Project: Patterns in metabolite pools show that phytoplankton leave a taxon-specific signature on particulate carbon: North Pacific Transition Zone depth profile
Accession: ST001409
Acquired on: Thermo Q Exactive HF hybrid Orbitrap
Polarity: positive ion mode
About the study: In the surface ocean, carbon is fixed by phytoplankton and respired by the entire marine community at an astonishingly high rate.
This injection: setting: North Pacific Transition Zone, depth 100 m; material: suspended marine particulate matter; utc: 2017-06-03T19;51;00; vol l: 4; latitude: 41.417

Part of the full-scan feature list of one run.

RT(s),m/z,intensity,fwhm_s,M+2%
360,112.059,2.7e4,12,-
360,313.044,2.7e4,9,-
361,244.264,3.9e4,88,-
361,136.076,4.1e4,46,-
361,240.171,3.5e4,33,-
361,249.135,3.2e4,5,-
361,336.147,3.2e4,15,-
361,299.160,3.0e4,11,-
362,128.131,1.0e5,22,-
362,95.086,4.5e4,27,-
362,194.093,4.1e4,70,-
362,218.129,4.0e4,80,-
362,237.946,3.5e4,11,-
362,156.113,3.5e4,21,-
362,165.139,3.2e4,22,-
363,112.095,3.8e4,4,-
363,233.140,3.8e4,5,-
363,108.056,3.4e4,40,-
363,149.931,3.3e4,17,-
364,174.113,3.5e4,29,-
364,561.699,2.7e4,6,-
365,226.108,4.0e4,63,-
365,298.274,2.5e4,11,-
366,367.952,3.0e4,10,-
367,128.107,4.5e4,121,-
368,192.123,8.0e4,32,-
368,169.109,3.1e4,13,-
369,178.098,7.4e4,273,-
369,194.104,3.3e4,7,-
369,423.121,2.9e4,14,-
370,313.176,1.6e5,488,-
370,230.140,1.3e5,441,-
370,206.129,3.4e4,73,-
370,187.098,2.9e4,11,-
370,220.133,2.6e4,9,-
371,207.124,1.3e5,496,-
371,147.055,4.0e4,57,-
371,211.108,3.6e4,15,-
372,210.160,1.4e5,372,-
372,397.912,1.0e5,148,-
372,278.212,7.2e4,129,-
372,136.022,3.5e4,36,-
372,149.107,3.3e4,20,-
372,561.700,3.2e4,10,-
372,188.118,3.0e4,11,-
372,168.088,2.9e4,8,-
372,122.060,3.8e4,52,-
372,286.212,3.0e4,5,-
372,148.039,2.9e4,6,-
372,233.140,2.8e4,6,-
374,93.045,3.1e4,16,-
375,97.065,3.1e4,37,-
376,126.086,4.6e4,234,-
376,138.091,4.1e4,36,-
376,366.210,3.7e4,6,-
376,140.107,3.2e4,8,-
376,100.051,2.9e4,12,-
376,180.159,2.6e4,6,-
376,239.149,2.6e4,7,-
377,215.103,3.7e4,8,-
377,111.075,3.4e4,43,-
378,259.255,6.6e4,159,-
378,226.180,4.0e4,14,-
378,272.150,3.4e4,38,-
378,318.170,3.4e4,26,-
378,284.295,2.6e4,8,-
379,262.144,3.9e4,26,-
379,121.076,3.1e4,6,-
380,155.082,1.4e5,30,-
380,182.129,5.2e4,158,-
380,169.108,3.8e4,13,-
380,140.071,3.2e4,11,-
380,105.034,3.1e4,11,-
380,135.092,3.0e4,13,-
380,362.068,2.6e4,18,-
381,394.189,4.6e4,75,-
381,316.285,3.9e4,35,-
382,190.050,4.3e4,61,-
382,156.113,3.7e4,19,-
382,193.002,3.6e4,13,-
382,245.150,3.4e4,10,-
382,423.120,3.3e4,8,-
382,155.107,2.6e4,9,-
382,142.086,1.1e5,319,-
382,149.931,3.9e4,12,-
382,234.134,2.8e4,12,-
383,150.066,6.0e4,96,-
383,336.148,3.5e4,6,-
383,249.185,3.0e4,10,-
384,148.039,3.7e4,22,-
385,257.164,8.7e4,247,-
385,189.002,3.8e4,28,-
387,280.121,4.7e4,56,-
387,328.202,4.0e4,20,-
387,210.124,3.6e4,40,-
387,180.159,3.1e4,7,-
387,342.218,3.0e4,6,-
387,240.123,3.0e4,23,-
387,174.113,3.0e4,6,-
388,193.134,1.4e5,331,-
